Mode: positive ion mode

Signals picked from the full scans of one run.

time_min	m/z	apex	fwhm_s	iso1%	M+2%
16.57	103.962	2.1e1	5	-	-
16.57	656.608	2.1e1	9	-	-
16.57	129.995	1.5e1	6	-	-
16.57	229.149	1.3e1	5	-	-
16.57	521.495	1.3e1	7	-	-
16.57	469.461	7.1e0	4	-	-
16.57	602.575	3.4e1	12	-	-
16.57	638.669	2.7e1	4	-	-
16.57	577.546	2.4e1	11	-	-
16.57	589.553	2.4e1	6	-	-
16.57	510.514	2.2e1	6	-	-
16.57	525.541	1.8e1	5	-	-
16.57	170.101	1.1e1	4	-	-
16.58	634.631	4.4e1	14	60	-
16.58	562.541	3.5e1	9	-	-
16.58	512.517	3.3e1	4	-	-
16.58	536.516	3.0e1	6	-	-
16.58	522.515	2.9e1	4	-	-
16.58	359.254	1.3e1	4	-	-
16.58	509.486	1.1e1	7	-	-
16.59	265.978	1.0e1	4	-	-
16.60	552.557	4.4e1	15	-	-
16.60	651.629	2.4e1	4	-	-
16.60	518.481	1.9e1	2	-	-
16.60	544.488	1.3e1	6	-	-
16.60	486.509	7.1e0	5	-	-
16.61	338.352	4.3e1	5	-	-
16.61	652.661	3.0e1	4	-	-
16.61	574.540	2.3e1	10	-	-
16.61	498.513	2.3e1	3	-	-
16.61	143.969	2.1e1	4	-	-
16.61	184.995	1.6e1	5	-	-
16.61	112.117	8.5e0	10	-	-
16.61	481.451	7.2e0	3	-	-
16.62	182.201	3.3e1	4	-	-
16.62	506.484	1.6e1	4	-	-
16.62	520.481	1.5e1	5	-	-
16.62	450.400	6.1e0	4	-	-
16.62	525.524	1.8e1	9	-	-
16.62	689.671	1.4e1	5	-	-
16.63	102.133	4.2e1	28	-	-
16.63	642.610	1.5e1	4	-	-
16.63	129.992	1.2e1	7	-	-
16.64	622.636	4.0e1	8	-	-
16.64	551.547	2.6e1	4	-	-
16.64	280.168	1.4e1	3	-	-
16.64	495.473	1.0e1	5	-	-
16.64	527.553	9.1e0	5	-	-
16.65	690.704	2.8e1	5	-	-
16.65	150.034	2.1e1	3	-	-
16.65	141.989	7.1e0	4	-	-
16.66	662.657	3.1e1	5	-	-
16.66	666.677	2.2e1	3	-	-
16.66	593.466	1.5e1	4	-	-
16.66	575.406	1.1e1	5	-	-
16.67	648.644	4.3e1	8	-	-
16.67	638.663	3.4e1	4	-	-
16.67	692.720	2.0e1	4	-	-
16.68	616.590	3.1e1	11	-	-
16.68	706.707	2.6e1	5	-	-
16.68	539.545	1.7e1	4	-	-
16.68	607.599	3.2e1	5	-	-
16.68	603.569	2.7e1	9	-	-
16.68	521.484	1.8e1	3	-	-
16.68	102.096	1.4e1	5	-	-
16.69	628.586	2.5e1	9	-	-
16.69	549.520	2.2e1	4	-	-
16.69	339.348	1.6e1	4	-	-
16.69	671.634	1.4e1	4	-	-
16.69	509.491	1.1e1	3	-	-
16.69	701.694	8.1e0	3	-	-
16.69	770.759	7.1e0	6	-	-
16.70	146.985	3.2e1	6	-	-
16.70	630.588	2.9e1	5	-	-
16.70	674.671	2.7e1	6	-	-
16.71	554.568	3.3e1	14	-	-
16.71	643.575	2.1e1	4	-	-
16.71	561.516	2.0e1	8	-	-
16.71	565.559	2.0e1	7	-	-
16.72	338.358	4.4e1	4	-	-
16.72	635.632	2.8e1	11	-	-
16.72	657.602	2.1e1	5	-	-
16.72	406.331	1.4e1	4	-	-
16.72	478.453	1.0e1	3	-	-
16.73	636.645	3.9e1	4	-	-
16.73	678.702	2.4e1	4	-	-
16.73	613.536	2.2e1	4	-	-
16.73	600.564	1.9e1	5	-	-
16.73	670.643	1.6e1	6	-	-
16.73	494.480	1.4e1	5	-	-
16.73	170.104	1.2e1	8	-	-
16.73	633.617	2.5e1	6	-	-
16.73	658.627	2.5e1	4	-	-
16.73	585.513	1.4e1	7	-	-
16.74	273.173	3.5e1	10	-	-
16.74	149.029	3.5e1	3	-	-
16.74	538.548	3.5e1	7	-	-
16.74	610.641	3.5e1	4	-	-
16.74	536.523	2.7e1	5	-	-
16.74	512.523	1.9e1	7	-	-
16.74	355.294	1.7e1	7	-	-
16.75	624.646	3.8e1	5	-	-
16.75	593.581	3.4e1	6	-	-
16.75	182.200	3.2e1	3	-	-
16.75	573.534	2.0e1	2	-	-
16.75	456.466	7.1e0	5	-	-
16.76	660.660	2.8e1	3	-	-
16.76	694.694	2.1e1	6	-	-
16.76	508.504	1.7e1	5	-	-
16.76	668.641	1.7e1	3	-	-
16.76	572.523	1.4e1	4	-	-
16.77	607.596	3.5e1	2	-	-
16.77	182.195	3.2e1	6	-	-
16.77	392.291	2.8e1	5	-	-
16.77	630.602	2.8e1	3	-	-
16.77	714.686	1.5e1	8	-	-
16.77	171.155	1.2e1	7	-	-
16.77	147.940	9.0e0	4	-	-
16.78	338.353	4.3e1	3	-	-
16.78	622.631	4.0e1	5	-	-
16.78	579.556	2.9e1	5	-	-
16.78	524.517	2.8e1	8	-	-
16.78	601.553	1.9e1	4	-	-
16.78	569.595	1.5e1	5	-	-
16.79	596.614	4.4e1	5	-	-
16.79	550.182	2.2e1	4	-	-
16.79	643.605	2.1e1	7	-	-
16.79	505.464	1.3e1	5	-	-
16.79	497.492	9.1e0	6	-	-
16.79	541.135	4.2e1	5	-	-
16.79	578.565	3.7e1	6	-	-
16.79	553.565	3.1e1	12	-	-
16.79	539.548	2.5e1	5	-	-
16.79	525.524	2.1e1	8	-	-
16.79	394.330	1.9e1	5	-	-
16.79	532.485	1.6e1	4	-	-
16.79	543.129	1.4e1	3	-	-
16.80	646.632	3.7e1	12	-	-
16.80	630.595	3.6e1	4	-	-
16.80	637.655	2.9e1	5	-	-
16.80	542.134	2.8e1	3	-	-
16.80	626.662	1.7e1	6	-	-
16.80	105.962	1.3e1	5	-	-
16.81	610.626	4.0e1	4	-	-
16.81	650.668	3.5e1	3	-	-
16.81	217.114	2.3e1	4	-	-
16.81	656.613	2.1e1	6	-	-
16.82	568.583	3.7e1	4	-	-
16.82	629.585	2.4e1	9	-	-
16.82	716.712	1.8e1	5	-	-
16.82	529.453	1.0e1	6	-	-
16.82	415.281	8.1e0	3	-	-
16.83	580.595	4.4e1	4	-	-
16.83	564.553	4.4e1	5	-	-
16.83	639.645	1.7e1	3	-	-
16.83	136.030	1.3e1	8	-	-
16.83	124.097	1.0e1	4	-	-
16.84	605.588	4.1e1	5	-	-
16.84	590.566	3.8e1	4	-	-
16.84	702.686	2.5e1	4	-	-
16.84	510.514	2.1e1	5	-	-
16.84	774.749	1.1e1	5	-	-
16.84	199.190	6.1e0	3	-	-
16.84	672.651	2.6e1	15	-	-
16.84	546.528	2.5e1	3	-	-
16.84	567.562	2.3e1	4	-	-
16.84	587.530	2.0e1	3	-	-
16.84	514.540	8.8e0	4	-	-
16.85	273.181	3.8e1	6	-	-
16.85	634.642	3.6e1	6	-	-
16.85	588.561	3.1e1	9	-	-
16.85	548.524	3.1e1	28	-	-
16.85	399.310	1.7e1	5	-	-
16.85	641.570	1.4e1	4	-	-
16.86	536.519	2.8e1	3	-	-
16.86	586.526	1.7e1	5	-	-
16.86	498.523	1.6e1	6	39	-
16.86	669.634	1.2e1	4	-	-
16.86	677.577	8.1e0	4	-	-
16.87	576.553	4.2e1	12	-	-
16.87	624.638	3.8e1	4	-	-
16.87	609.616	3.6e1	9	-	-
16.87	619.596	3.2e1	7	-	-
16.87	523.502	1.8e1	9	-	-
16.88	526.539	3.1e1	12	-	-
16.88	331.215	1.6e1	7	-	-
16.88	585.496	1.5e1	5	-	-
16.89	596.616	3.5e1	4	-	-
16.89	548.537	2.7e1	7	-	-
16.89	535.506	2.2e1	5	-	-
16.89	572.510	1.9e1	3	-	-
16.89	571.491	1.6e1	3	-	-
16.89	681.664	1.6e1	4	-	-
16.89	558.517	1.3e1	7	-	-
16.89	129.998	1.1e1	5	-	-
16.89	543.491	1.1e1	3	-	-
16.90	538.544	3.6e1	5	-	-
16.90	659.628	2.6e1	5	-	-
16.90	563.537	2.5e1	9	-	-
16.90	603.572	2.3e1	5	-	-
